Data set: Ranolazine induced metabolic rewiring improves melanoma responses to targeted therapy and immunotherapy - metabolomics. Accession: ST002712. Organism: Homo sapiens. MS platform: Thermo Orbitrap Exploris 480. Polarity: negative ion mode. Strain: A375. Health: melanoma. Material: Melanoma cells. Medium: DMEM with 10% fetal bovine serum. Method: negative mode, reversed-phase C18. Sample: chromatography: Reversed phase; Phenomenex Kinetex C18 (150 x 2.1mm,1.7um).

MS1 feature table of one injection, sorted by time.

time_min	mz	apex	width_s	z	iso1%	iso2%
3.81	243.160	8.1e4	1	-	-	-
3.82	276.875	3.6e5	1	-	-	-
3.82	197.902	1.2e5	2	-	-	-
3.82	174.954	8.9e4	2	-	-	-
3.82	122.970	8.0e4	1	-	-	-
3.82	242.176	7.4e4	2	-	-	-
3.82	210.930	7.2e4	1	-	-	-
3.82	277.874	7.0e4	1	-	-	-
3.82	162.931	6.2e4	2	-	-	-
3.82	212.926	6.1e4	2	-	-	-
3.82	257.176	6.1e4	1	-	-	-
3.82	501.665	6.0e4	2	2	56	-
3.82	186.929	6.0e4	1	-	-	-
3.82	178.945	5.7e4	4	-	-	-
3.82	352.856	5.3e4	1	-	-	-
3.82	176.949	1.8e5	2	-	-	-
3.82	514.673	1.2e5	2	2	41	-
3.82	236.916	8.0e4	2	-	-	-
3.82	147.947	7.2e4	6	-	-	-
3.83	161.046	2.9e5	21	-	-	-
3.83	145.051	2.2e5	5	-	-	-
3.83	98.972	1.4e5	4	-	-	-
3.83	103.004	1.2e5	12	-	-	-
3.83	238.912	8.5e4	3	-	-	-
3.83	525.665	7.4e4	2	2	70	-
3.83	217.072	6.7e4	7	-	-	-
3.83	156.997	6.4e4	3	-	-	-
3.83	290.903	5.4e4	2	-	-	-
3.83	271.192	5.1e4	2	-	-	-
3.83	199.134	5.1e4	7	-	-	-
3.83	114.936	4.1e5	8	-	-	-
3.83	219.087	1.2e5	8	-	-	-
3.83	203.093	6.3e4	5	-	-	-
3.83	285.207	6.2e4	2	-	-	-
3.83	116.934	1.6e5	6	-	-	-
3.83	119.035	1.6e5	22	-	-	-
3.83	213.150	9.0e4	2	-	-	-
3.84	231.087	1.8e5	9	1	11	-
3.84	171.048	1.3e5	21	-	-	-
3.84	221.067	6.2e4	25	-	-	-
3.84	204.904	5.7e4	3	-	-	-
3.84	299.099	2.6e5	21	-	-	-
3.84	88.988	1.4e5	13	-	-	-
3.84	313.239	5.6e4	3	-	-	-
3.86	113.024	9.9e4	13	-	-	-
3.86	271.228	9.7e4	6	-	-	-
3.86	118.927	8.0e4	4	-	-	-
3.86	273.098	7.6e4	7	-	-	-
3.86	165.019	6.8e4	10	-	-	-
3.86	205.072	6.5e4	7	-	-	-
3.86	297.244	5.2e4	25	-	-	-
3.86	299.044	5.7e4	11	-	-	-
3.86	222.937	5.2e4	12	-	-	-
3.87	173.046	2.9e5	20	-	-	-
3.87	85.030	9.8e4	7	-	-	-
3.87	96.970	4.7e5	3	-	-	-
3.87	130.931	6.6e4	8	-	-	-
3.88	178.973	6.9e4	18	-	-	-
3.89	127.040	8.3e4	2	-	-	-
3.90	136.892	2.8e5	6	-	-	-
3.90	135.895	1.0e5	11	-	-	-
3.90	282.958	5.7e4	14	-	-	-
3.91	129.019	1.1e5	20	-	-	-
3.92	106.041	2.5e5	2	-	-	-
3.92	176.895	7.1e4	17	-	-	-
3.92	325.005	5.1e4	11	-	-	-
3.92	114.934	1.7e5	22	-	-	-
3.93	118.927	1.0e5	18	-	-	-
3.93	127.040	7.2e4	2	-	-	-
3.93	156.921	5.5e4	15	-	-	-
3.94	78.959	8.8e4	19	-	-	-
3.94	161.100	6.7e4	14	-	-	-
3.94	342.200	5.5e4	19	-	-	-
3.95	96.970	5.1e5	2	-	-	-
3.95	220.914	7.6e4	17	-	-	-
3.96	117.929	3.7e5	24	1	9	-
3.96	127.040	7.8e4	2	-	-	-
3.96	143.108	1.9e5	37	-	-	-
3.97	162.893	2.7e5	10	-	-	-
3.97	216.854	9.0e4	12	-	-	-
3.98	417.156	1.3e5	25	-	-	-
3.99	127.040	7.8e4	2	-	-	-
3.99	94.981	4.7e5	17	-	-	-
4.00	195.906	4.6e5	21	-	-	-
4.00	272.883	4.0e5	20	-	-	-
4.00	85.030	9.3e4	5	-	-	-
4.01	89.024	4.7e5	5	-	-	-
4.01	162.893	3.4e5	2	-	-	-
4.01	227.401	3.4e5	1	-	-	-
4.01	192.911	1.7e5	21	-	-	-
4.01	113.024	9.8e4	5	-	-	-
4.01	85.030	8.4e4	5	-	-	-
4.02	176.936	5.6e4	14	-	-	-
4.04	106.041	2.8e5	3	-	-	-
4.04	273.883	8.1e4	18	-	-	-
4.05	340.796	5.2e4	8	-	-	-
4.05	162.893	4.0e5	3	-	-	-
4.06	113.024	9.8e4	1	-	-	-
4.09	156.895	2.3e5	11	-	-	-
4.10	161.046	2.0e5	11	-	-	-
4.10	113.024	9.3e4	2	-	-	-
4.10	89.024	5.2e5	3	-	-	-
4.11	101.024	3.5e5	62	-	-	-
4.11	134.895	3.2e5	5	-	-	-
4.11	127.040	8.2e4	15	-	-	-
4.11	106.041	6.2e5	15	1	6	-
4.11	246.981	1.7e5	11	-	-	-
4.11	113.024	9.9e4	9	-	-	-
4.11	376.907	8.4e4	9	-	-	-
4.12	181.009	1.9e5	9	-	-	-
4.12	87.009	1.8e5	7	-	-	-
4.12	190.955	8.4e4	9	-	-	-
4.12	272.958	6.9e4	11	-	-	-
4.12	328.984	5.8e4	10	-	-	-
4.12	160.893	3.2e5	11	-	-	-
4.12	159.894	3.2e5	12	-	-	-
4.12	310.935	1.1e5	10	-	-	-
4.13	99.006	4.2e5	4	-	-	-
4.13	121.030	2.1e5	28	-	-	-
4.13	100.986	1.2e5	21	-	-	-
4.13	176.984	1.1e5	11	-	-	-
4.13	228.932	9.0e4	10	-	-	-
4.13	204.971	2.5e5	12	-	-	-
4.13	232.966	1.2e5	9	-	-	-
4.13	162.960	1.0e5	9	-	-	-
4.13	182.989	6.5e4	7	-	-	-
4.13	458.910	6.2e4	7	-	-	-
4.14	166.994	1.7e5	9	-	-	-
4.14	392.938	7.6e4	9	-	-	-
4.14	416.899	5.9e4	5	-	-	-
4.14	223.020	5.4e4	7	-	-	-
4.14	434.949	5.2e4	8	-	-	-
4.14	368.977	4.9e4	8	-	-	-
4.14	84.991	2.0e5	13	-	-	-
4.14	158.893	1.7e5	12	-	-	-
4.14	270.942	1.4e5	11	-	-	-
4.14	286.974	1.2e5	9	-	-	-
4.14	338.930	4.9e4	9	-	-	-
4.14	352.945	1.0e5	9	-	-	-
4.15	115.040	2.0e5	14	-	-	-
4.15	89.024	5.0e5	3	-	-	-
4.15	112.986	2.9e5	9	-	-	-
4.15	99.009	6.7e4	1	-	-	-
4.16	129.019	7.0e4	2	-	-	-
4.17	99.009	6.1e4	2	-	-	-
4.19	156.895	3.1e5	35	-	-	-
4.19	158.893	1.9e5	4	-	-	-
4.19	89.024	5.3e5	4	-	-	-
4.20	164.896	2.1e5	16	-	-	-
4.22	87.009	2.0e5	4	-	-	-
4.23	74.025	2.0e5	24	-	-	-
4.24	159.894	3.2e5	6	-	-	-
4.25	160.893	3.6e5	8	-	-	-
4.26	86.025	1.5e5	16	-	-	-
4.26	109.041	2.4e5	42	-	-	-
4.26	112.986	2.2e5	2	-	-	-
4.26	121.030	2.1e5	8	-	-	-
4.26	158.893	1.9e5	4	-	-	-
4.26	91.030	1.1e5	35	-	-	-
4.27	159.894	3.4e5	3	-	-	-
4.28	162.893	5.1e5	38	-	-	-
4.29	74.025	2.2e5	3	-	-	-
4.29	98.025	1.9e5	18	-	-	-
4.29	89.024	5.3e5	10	-	-	-
4.29	164.896	2.1e5	5	-	-	-
4.30	160.893	3.5e5	15	-	-	-
4.30	158.893	1.9e5	9	-	-	-
4.30	113.024	8.8e4	4	-	-	-
4.31	161.894	2.1e5	31	-	-	-
4.31	112.986	1.8e5	4	-	-	-
4.32	74.025	2.5e5	3	-	-	-
4.32	95.025	1.3e5	41	-	-	-
4.33	87.009	1.8e5	1	-	-	-
4.34	113.024	9.1e4	3	-	-	-
4.36	87.009	1.7e5	2	-	-	-
4.37	74.025	2.5e5	2	-	-	-
4.37	121.030	2.0e5	1	-	-	-
4.37	75.009	1.9e5	1	-	-	-
4.37	127.040	7.1e4	5	-	-	-
4.37	98.025	2.0e5	6	-	-	-
4.37	242.873	1.2e5	54	-	-	-
4.38	106.041	2.7e5	3	-	-	-
4.38	112.986	1.7e5	1	-	-	-
4.38	266.862	6.3e4	35	-	-	-
4.40	141.017	6.3e5	2	-	-	-
4.40	112.986	1.7e5	2	-	-	-
4.40	75.009	2.5e5	2	-	-	-
4.40	127.040	6.8e4	1	-	-	-
4.41	89.024	5.1e5	1	-	-	-
4.43	143.108	1.8e5	7	-	-	-
4.43	106.041	2.0e5	6	-	-	-
4.44	115.040	2.1e5	5	-	-	-
4.44	87.009	1.9e5	5	-	-	-
4.44	157.087	1.4e5	9	-	-	-
4.45	68.014	3.2e5	18	-	-	-
4.45	112.986	1.7e5	3	-	-	-
4.46	115.040	2.0e5	2	-	-	-
4.46	127.040	7.3e4	4	-	-	-
4.47	89.024	5.4e5	4	-	-	-
4.47	158.893	1.5e5	2	-	-	-
